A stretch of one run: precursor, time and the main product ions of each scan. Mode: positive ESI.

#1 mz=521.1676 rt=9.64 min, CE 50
283.0696,"100" 77.0911,"6" 139.5303,"6" 62.3388,"6" 67.2302,"6"

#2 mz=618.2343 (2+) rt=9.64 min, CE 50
261.0869,"100" 228.4320,"94" 130.9280,"67" 168.4434,"56"

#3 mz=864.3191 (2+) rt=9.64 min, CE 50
261.0875,"100" 277.0630,"57" 262.0903,"19" 279.0610,"18" 277.0948,"12" 278.0655,"12" 1448.6558,"9" 171.1846,"9" 475.5003,"8" 558.1672,"8" 304.8505,"8"

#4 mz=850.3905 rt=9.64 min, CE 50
616.4749,"100" 168.3279,"100" 93.0457,"93" 145.9561,"93"

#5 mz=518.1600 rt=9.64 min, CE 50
280.0636,"100" 490.3400,"49" 279.0615,"48" 67.0902,"41"

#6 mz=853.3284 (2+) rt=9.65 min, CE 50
239.1055,"100" 277.0610,"53" 515.1562,"23" 1128.4387,"8" 270.1119,"8" 1009.9837,"8"

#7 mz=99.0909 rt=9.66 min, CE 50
79.4009,"100" 53.1402,"98"

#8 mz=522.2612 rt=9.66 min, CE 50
283.0693,"100" 228.4269,"84" 284.0740,"81" 127.1520,"79" 59.8190,"68"

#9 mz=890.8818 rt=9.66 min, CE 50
590.1400,"100" 110.0709,"96" 367.6584,"91" 183.4792,"81"

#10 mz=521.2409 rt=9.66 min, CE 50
283.0697,"100" 358.9846,"9" 261.0906,"8"

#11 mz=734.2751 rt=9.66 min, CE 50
239.1054,"100" 277.0517,"68" 515.1511,"62" 131.1180,"16" 295.0634,"11" 622.5551,"8" 389.2398,"8" 201.0258,"8" 429.9188,"8"

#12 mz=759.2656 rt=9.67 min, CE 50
283.0699,"100" 261.0881,"14" 239.1074,"8" 228.4263,"6" 261.7042,"3" 84.3661,"3"

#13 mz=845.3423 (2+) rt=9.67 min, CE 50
239.1053,"100" 261.0880,"84" 493.7198,"15" 180.5879,"14"

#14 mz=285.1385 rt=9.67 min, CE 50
240.1083,"100" 241.1019,"72" 239.1067,"38" 203.2006,"16" 153.0399,"15" 98.0736,"15" 132.1220,"14" 187.2261,"14"

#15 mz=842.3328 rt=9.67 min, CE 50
356.9986,"100" 560.9437,"92" 499.6737,"90" 217.1609,"85"

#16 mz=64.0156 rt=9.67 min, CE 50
40.4215,"100" 59.2216,"93" 55.3394,"93" 44.3299,"92" 49.7320,"92" 44.8152,"92" 49.6756,"92" 43.0920,"91" 56.1984,"91" 57.5741,"90" 55.4576,"90" 50.7827,"89" 51.6264,"88" 54.5213,"88" 44.0685,"88" 61.8041,"88" 45.9757,"86" 52.9459,"80" 54.9996,"79"

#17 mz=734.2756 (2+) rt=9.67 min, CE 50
239.1064,"100" 515.1513,"62" 277.0527,"47" 516.1547,"12" 228.4306,"9" 378.1269,"8"

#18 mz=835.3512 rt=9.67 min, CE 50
239.1058,"100" 94.3493,"16" 217.4796,"14" 293.3979,"13" 121.5719,"13" 144.8696,"13"

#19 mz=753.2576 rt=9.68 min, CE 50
277.0612,"100" 515.1505,"11" 295.0631,"2" 318.0772,"1"

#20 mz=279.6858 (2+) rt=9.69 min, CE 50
279.6863,"100" 206.1526,"58" 183.1491,"45" 120.0813,"44" 84.0808,"43" 206.6540,"37" 228.4355,"27" 203.1857,"26" 306.2168,"22" 67.5763,"20" 66.5245,"20" 377.0952,"19" 105.8373,"19" 76.2440,"19" 96.4147,"17"

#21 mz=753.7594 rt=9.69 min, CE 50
277.0613,"100" 515.1523,"10" 278.0640,"5" 318.0816,"3" 277.1019,"2" 295.0634,"2" 516.1535,"2" 100.9543,"2" 452.8111,"1"

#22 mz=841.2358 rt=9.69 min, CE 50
364.2633,"100" 323.5874,"98" 120.7262,"94" 127.7025,"94" 133.4942,"94" 105.2734,"87"

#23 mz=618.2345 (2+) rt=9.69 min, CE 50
795.6259,"100" 261.0882,"84" 659.0309,"79"

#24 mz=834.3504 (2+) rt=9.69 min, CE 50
239.1066,"100" 249.0135,"10" 523.6431,"7" 152.0385,"7"

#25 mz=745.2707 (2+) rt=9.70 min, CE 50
261.0873,"100" 277.0616,"50" 446.3285,"21" 593.2649,"20" 398.6098,"19"

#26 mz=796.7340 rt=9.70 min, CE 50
319.0042,"100" 94.8474,"90" 87.5140,"84" 384.6511,"74" 422.6814,"69" 123.6956,"68" 142.2378,"68" 126.6383,"67"

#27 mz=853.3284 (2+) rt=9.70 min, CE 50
239.1065,"100" 277.0612,"54" 240.1095,"17" 515.1477,"16" 616.1733,"14" 466.5959,"13" 642.4549,"12" 232.2111,"12" 279.0574,"11" 193.7312,"11"

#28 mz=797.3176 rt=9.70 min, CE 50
171.6027,"100" 299.0443,"89" 425.7657,"77"

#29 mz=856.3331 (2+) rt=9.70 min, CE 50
261.0876,"100" 239.1062,"28" 349.6609,"23" 1168.4939,"22" 755.6320,"21" 474.1746,"21" 173.8887,"19" 165.6105,"19" 630.4281,"19"

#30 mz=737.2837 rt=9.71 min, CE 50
261.0878,"100" 157.1334,"4"

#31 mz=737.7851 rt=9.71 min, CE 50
261.0877,"100" 262.0905,"6" 157.1334,"4"

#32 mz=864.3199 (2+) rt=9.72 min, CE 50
261.0877,"100" 277.0619,"64" 499.1841,"13" 544.3436,"8" 404.3298,"6" 228.4410,"6" 695.7261,"6"

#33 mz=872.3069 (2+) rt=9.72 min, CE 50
277.0617,"100" 1190.8302,"11" 341.4600,"11" 174.5586,"10"

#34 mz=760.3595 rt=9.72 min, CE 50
283.0694,"100" 239.1062,"93" 284.0720,"53" 188.1795,"19" 324.0975,"17" 368.1257,"16" 355.4010,"16" 356.6737,"15"

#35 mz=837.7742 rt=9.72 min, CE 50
407.3759,"100" 228.4382,"94" 216.8988,"83" 185.3763,"82" 275.4042,"76" 308.5779,"75" 126.7842,"75" 193.8869,"65"

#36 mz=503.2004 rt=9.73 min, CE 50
247.0918,"100" 239.1057,"35" 265.1027,"8" 114.0719,"8" 263.0864,"6" 242.1847,"5" 221.0967,"4" 176.1393,"4"

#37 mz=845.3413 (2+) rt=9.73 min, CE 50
261.0879,"100" 239.1064,"92" 228.4255,"84" 385.0688,"43" 178.5546,"39" 236.6062,"36"

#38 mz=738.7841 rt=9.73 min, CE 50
261.0877,"100" 262.0907,"36" 263.0844,"15" 157.1337,"5" 158.1368,"2" 100.0755,"1"

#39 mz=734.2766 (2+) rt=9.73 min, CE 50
239.1065,"100" 515.1511,"67" 277.0531,"53" 516.1571,"14" 278.0534,"9" 1179.3120,"8" 240.1091,"8" 150.6510,"6"

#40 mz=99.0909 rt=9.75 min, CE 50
86.2411,"100" 47.4933,"95"

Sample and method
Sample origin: Homo sapiens (uninfected)
Acquired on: Thermo Orbitrap Exploris 240
Treatment: vehicle (DMSO)
Material: red blood cells
Time: 12 h
Health: uninfected
Run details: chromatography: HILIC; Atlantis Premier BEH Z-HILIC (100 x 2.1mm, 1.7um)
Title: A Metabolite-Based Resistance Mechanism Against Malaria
